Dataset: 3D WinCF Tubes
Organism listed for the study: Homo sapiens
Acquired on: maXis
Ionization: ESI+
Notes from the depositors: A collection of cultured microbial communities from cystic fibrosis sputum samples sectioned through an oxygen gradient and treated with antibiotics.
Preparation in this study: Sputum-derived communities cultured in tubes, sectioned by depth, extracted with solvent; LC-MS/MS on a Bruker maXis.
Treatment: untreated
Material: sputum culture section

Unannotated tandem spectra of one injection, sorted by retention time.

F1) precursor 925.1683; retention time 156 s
strong (>30%): 922.008
medium (5-30%): 112.045 113.052 136.061 148.954 188.073 205.114 254.254 265.048 290.055 345.044 492.061 494.068 494.506 599.302 612.127 646.254 689.443 922.087 922.851 923.013 923.108

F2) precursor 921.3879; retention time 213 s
strong (>30%): 112.050 127.038 220.065 253.146 279.167 342.151 461.437 496.160 559.289 612.258 666.621 744.053 745.024 745.811 768.114 775.686 797.670 802.545 805.950 807.170 868.762 895.894

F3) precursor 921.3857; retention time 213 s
strong (>30%): 138.051 140.063 164.027 204.085 283.101 313.142 387.007 392.002 462.121 469.944 505.039 593.937 642.344 693.892 703.150 706.126 757.995 767.740 768.187 791.401 914.994 921.378

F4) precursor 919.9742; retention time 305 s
strong (>30%): 132.032 140.065 175.024 259.925 355.169 358.049 434.161 521.995 601.930 634.164 649.854 667.244 675.082 691.236 712.772 752.696 781.035 788.932 832.891 915.441 916.115 917.318

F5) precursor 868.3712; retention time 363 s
strong (>30%): 453.166
medium (5-30%): 184.072 206.969 280.115 313.233 402.059 434.782 437.196 453.822 454.168 455.175 605.550 638.887 641.025 655.169 663.188 685.404 687.185 699.202 719.016 751.659 752.952

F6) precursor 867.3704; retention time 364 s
strong (>30%): 453.167 454.169
medium (5-30%): 437.200 453.235 455.168
weak (<5%): 287.989 300.272 303.709 306.101 386.105 407.101 408.972 427.308 456.164 605.553 677.884 850.231

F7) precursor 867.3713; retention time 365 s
strong (>30%): 453.166
medium (5-30%): 437.198 454.169 455.167

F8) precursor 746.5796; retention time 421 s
strong (>30%): 184.071
medium (5-30%): 83.081 95.083 103.031 140.065 184.105 186.087 262.109 337.279 426.926 439.721 506.689 602.521 605.549 606.655 618.601 645.225 650.091 656.871 659.201 685.426 746.586

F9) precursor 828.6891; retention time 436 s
strong (>30%): 184.072
medium (5-30%): 88.031 98.981 120.083 122.949 125.000 155.994 185.072 264.264 265.268 435.119 495.374 503.339 538.285 632.628 654.138 682.292 688.532 691.519 767.610 810.667 825.661

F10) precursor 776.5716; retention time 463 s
strong (>30%): 184.071
medium (5-30%): 80.967 87.098 109.103 134.888 155.111 168.059 185.076 191.979 240.091 253.256 412.961 421.084 454.096 523.325 554.860 575.494 606.570 614.798 645.587 659.572 682.170

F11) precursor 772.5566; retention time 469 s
strong (>30%): 184.071
medium (5-30%): 95.081 121.098 124.990 138.047 185.067 185.086 186.068 211.233 265.252 311.095 339.990 341.311 344.314 354.301 470.381 517.364 629.577 631.560 632.458 633.565 772.550

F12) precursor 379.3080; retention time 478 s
strong (>30%): 379.310
medium (5-30%): 95.083 120.993 121.096 124.988 176.922 183.079 183.991 184.069 184.104 190.092 194.020 204.068 230.228 276.190 288.198 288.326 307.208 310.275 322.327 328.971 371.228

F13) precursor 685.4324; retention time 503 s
strong (>30%): 353.264 354.268
medium (5-30%): 124.009 146.978 151.023 161.077 184.065 185.073 267.264 311.294 355.124 355.210 369.353 405.193 426.388 491.324 519.359 547.250 571.380 627.355 629.361 685.436

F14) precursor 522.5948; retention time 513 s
strong (>30%): 522.596
medium (5-30%): 99.078 151.052 184.076 205.000 205.123 222.185 225.002 250.760 281.291 325.205 327.194 376.307 381.322 382.328 384.350 399.022 443.182 453.186 456.119 486.348 520.473

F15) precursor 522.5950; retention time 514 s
strong (>30%): 383.346 522.594
medium (5-30%): 167.039 172.095 184.072 204.130 216.065 242.280 250.253 278.265 281.290 285.144 299.865 304.717 379.248 383.384 393.214 419.197 449.187 507.449 519.249 520.574

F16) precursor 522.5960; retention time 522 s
strong (>30%): 522.594
medium (5-30%): 184.073 191.946 233.232 244.178 261.112 264.260 268.302 269.132 270.315 271.319 282.279 311.098 322.308 341.317 360.309 383.348 417.251 424.362 465.336 478.742 515.375

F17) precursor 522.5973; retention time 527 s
strong (>30%): 522.596
medium (5-30%): 98.060 162.053 184.070 209.097 222.067 240.271 270.309 272.811 354.200 374.179
weak (<5%): 173.015 199.050 212.094 271.319 305.142 391.243 396.047 425.392 480.240 495.826 521.042

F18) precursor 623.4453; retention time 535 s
strong (>30%): 184.070
medium (5-30%): 52.039 80.969 104.103 119.083 124.998 149.133 162.049 185.076 191.143 224.121 282.312 283.325 302.207 316.755 333.199 376.960 383.344 497.371 539.292 539.321 620.518

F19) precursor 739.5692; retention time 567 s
strong (>30%): 184.071
medium (5-30%): 120.964 146.979 151.157 185.073 186.075 258.034 313.273 452.983 556.515 557.513 558.498 559.480 599.508 600.500 601.510 603.534 680.492 681.501 682.473 697.469 735.574

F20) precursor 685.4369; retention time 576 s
strong (>30%): 685.436
medium (5-30%): 109.099 149.129 152.152 159.113 186.116 189.117 227.125 277.208 349.192 375.307 389.219 415.223 493.380 497.287 534.417 552.333 553.332 601.403 618.488 655.725 682.556

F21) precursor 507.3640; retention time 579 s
strong (>30%): 178.122 492.603 507.361
medium (5-30%): 83.086 96.011 132.100 153.097 207.215 214.865 242.005 247.773 347.163 372.297 376.173 392.261 400.844 421.860 460.977 465.422 475.329 490.434 503.673

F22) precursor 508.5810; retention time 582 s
strong (>30%): 508.581
medium (5-30%): 85.095 95.083 179.106 184.069 243.291 258.287 264.260 268.267 269.189 282.313 323.313 341.319 350.361 354.777 356.674 383.357 419.224 470.321 505.398 506.382 506.561

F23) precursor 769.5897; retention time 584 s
strong (>30%): 184.071
medium (5-30%): 107.045 185.072 203.181 236.126 249.255 411.388 585.449 586.511 624.494 625.505 626.496 627.534 628.537 709.474 709.552 710.494 711.525 722.390 725.559 766.522 769.595

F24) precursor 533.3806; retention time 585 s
strong (>30%): 495.298 533.382
medium (5-30%): 104.004 178.901 198.961 248.979 264.269 265.010 282.279 295.172 304.132 341.300 361.219 379.238 379.807 419.252 496.127 496.298 505.464 531.347 531.398 531.622

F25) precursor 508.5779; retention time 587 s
strong (>30%): 508.580
medium (5-30%): 105.067 107.964 130.117 140.145 199.126 213.135 243.278 247.235 255.282 271.270 271.319 286.304 307.215 326.282 369.242 384.867 426.214 463.246 492.585 506.524 506.738

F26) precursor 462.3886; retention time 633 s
strong (>30%): 184.073 190.091 215.124 234.189 242.281 255.046 255.138 308.343 363.162 420.347 445.134 462.388
medium (5-30%): 175.062 190.014 193.040 197.127 248.082 249.254 260.026 356.206 419.090 421.336

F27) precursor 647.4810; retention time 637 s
strong (>30%): 264.265 645.472 647.482
medium (5-30%): 95.081 121.058 136.064 140.091 252.299 253.264 265.270 283.271 313.280 321.139 335.263 336.239 341.306 343.948 556.567 588.509 589.483 612.617 631.627

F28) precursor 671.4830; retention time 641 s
strong (>30%): 333.196 671.485
medium (5-30%): 79.050 105.065 107.061 119.083 163.096 164.094 166.093 239.245 251.141 259.242 282.275 291.199 294.212 299.304 325.309 328.130 531.603 601.440 608.461 669.677

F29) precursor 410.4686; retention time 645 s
strong (>30%): 410.466
medium (5-30%): 85.099 87.974 141.165 156.085 160.121 176.055 176.097 185.882 214.253 242.276 249.135 252.276 278.722 278.781 310.147 328.201 334.137 364.295 400.082 404.080 408.323

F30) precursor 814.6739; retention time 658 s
strong (>30%): 184.072 264.267 616.605 634.613
medium (5-30%): 86.098 119.878 185.076 207.996 252.270 265.270 444.332 456.359 604.608 617.598 675.574 751.558 759.574 796.680 811.599 812.532 812.581 812.612

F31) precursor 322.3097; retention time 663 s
strong (>30%): 110.059 322.310
medium (5-30%): 97.049 111.068 122.075 124.109 126.086 134.070 152.103 160.110 160.838 166.122 174.141 183.072 188.069 214.099 222.126 236.111 239.113 255.159 307.135 320.153

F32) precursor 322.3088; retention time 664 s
strong (>30%): 322.310
medium (5-30%): 97.050 98.056 110.054 123.055 138.098 146.056 148.086 149.022 149.953 158.048 182.057 215.113 217.111 224.082 236.104 237.110 249.110 264.114 264.240 282.162 320.156

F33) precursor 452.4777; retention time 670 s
strong (>30%): 228.226 452.478
medium (5-30%): 130.912 144.136 185.882 198.223 200.198 201.201 203.219 216.932 228.258 249.107 251.856 256.261 284.312 335.258 350.336 356.349 364.379 393.296 421.250 450.402

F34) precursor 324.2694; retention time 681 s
strong (>30%): 324.268
medium (5-30%): 99.008 111.105 112.015 113.031 142.072 182.108 195.074 201.106 202.097 208.085 217.141 239.113 241.072 251.107 254.052 257.868 265.143 281.131 284.186 322.180 322.316

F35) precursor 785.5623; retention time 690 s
strong (>30%): 184.070 785.566
medium (5-30%): 100.093 117.095 124.091 146.980 171.009 184.100 185.074 185.159 253.071 475.340 576.500 577.512 601.531 615.476 722.494 723.480 781.522 782.550 783.552 783.675

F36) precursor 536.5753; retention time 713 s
strong (>30%): 536.576
medium (5-30%): 264.266 281.294 282.276 284.287 534.558
weak (<5%): 115.966 125.121 207.129 255.285 256.260 284.346 285.312 302.242 303.189 336.363 466.258 485.985 492.590 498.497 508.556 534.168

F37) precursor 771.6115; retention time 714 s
strong (>30%): 771.610
medium (5-30%): 97.098 120.967 155.104 164.007 180.065 184.073 213.112 223.905 226.955 227.138 230.153 342.311 468.378 515.395 576.522 641.515 663.030 705.561 717.696 768.550 768.594

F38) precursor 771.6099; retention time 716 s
strong (>30%): 771.610
medium (5-30%): 97.934 133.078 141.088 167.095 176.989 184.072 195.001 195.095 218.913 320.222 439.418 452.312 487.346 489.360 515.370 516.368 599.505 600.511 627.529 769.582 769.698

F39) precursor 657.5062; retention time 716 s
strong (>30%): 657.507
medium (5-30%): 107.086 127.113 133.087 183.137 189.068 213.144 227.213 283.263 309.275 319.222 319.258 338.274 339.289 345.234 377.228 377.267 386.884 439.114 552.440 582.331 618.594

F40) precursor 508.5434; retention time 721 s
strong (>30%): 76.908 82.986 109.096 137.039 147.013 156.171 176.060 239.145 242.282 250.262 255.300 256.262 268.293 271.327 284.292 285.294 287.164 312.869 375.777 387.999 469.381 493.555

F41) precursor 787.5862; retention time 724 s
strong (>30%): 184.069
medium (5-30%): 58.967 109.092 117.082 164.008 183.096 185.078 200.114 283.160 312.087 321.238 425.755 434.313 503.328 578.500 593.001 648.149 699.473 783.564 783.617 784.617 785.583

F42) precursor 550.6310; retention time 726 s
strong (>30%): 550.636
medium (5-30%): 90.972 148.933 162.048 176.061 197.190 242.285 254.273 264.267 272.254 282.324 283.309 296.325 428.148 464.516 465.526 485.383 495.583 506.575 532.559 548.387 548.522

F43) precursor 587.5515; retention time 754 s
strong (>30%): 587.546
medium (5-30%): 82.942 97.070 104.008 135.004 148.986 158.957 160.029 162.022 176.062 204.176 208.962 216.922 220.125 257.294 278.979 307.278 382.298 503.545 521.287 572.604 584.612

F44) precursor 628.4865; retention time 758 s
strong (>30%): 560.493 561.499
medium (5-30%): 110.102 145.092 162.045 169.115 189.160 213.048 216.948 226.949 274.873 276.219 291.019 310.800 412.998 459.143 513.819 521.590 522.566 550.221 561.586 562.406

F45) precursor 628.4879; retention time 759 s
strong (>30%): 560.503 561.505
medium (5-30%): 158.961 163.056 176.077 190.023 232.096 254.058 262.924 271.048 310.836 411.739 422.821 464.527 526.875 527.519 560.603 562.506 562.557 599.061 625.553 626.685

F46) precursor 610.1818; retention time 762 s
strong (>30%): 239.092 285.007 299.059 355.067
medium (5-30%): 147.064 149.041 149.065 167.054 221.080 266.998 281.048 283.257 287.005 288.010 300.069 301.054 356.072 357.064 373.078 400.978 415.032 418.992

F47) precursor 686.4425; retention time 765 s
strong (>30%): 560.501 561.495
medium (5-30%): 139.038 151.116 177.109 203.140 209.073 226.945 318.727 381.104 383.370 388.403 515.545 560.576 562.497 619.520 624.198 648.589 683.529 683.584 684.518 686.443

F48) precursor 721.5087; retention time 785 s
strong (>30%): 685.436
medium (5-30%): 109.097 135.007 169.059 175.150 184.072 233.026 297.280 342.054 482.531 482.758 489.535 543.487 555.332 563.418 563.451 576.511 579.523 663.454 666.477 685.560 721.513

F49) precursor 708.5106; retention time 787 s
strong (>30%): 495.263 496.267 551.325 552.328 607.389 608.394 663.453 664.456
medium (5-30%): 152.000 162.050 176.064 184.072 226.951 262.901 376.004 384.150 439.199 464.016 497.263 553.337 564.322 665.465
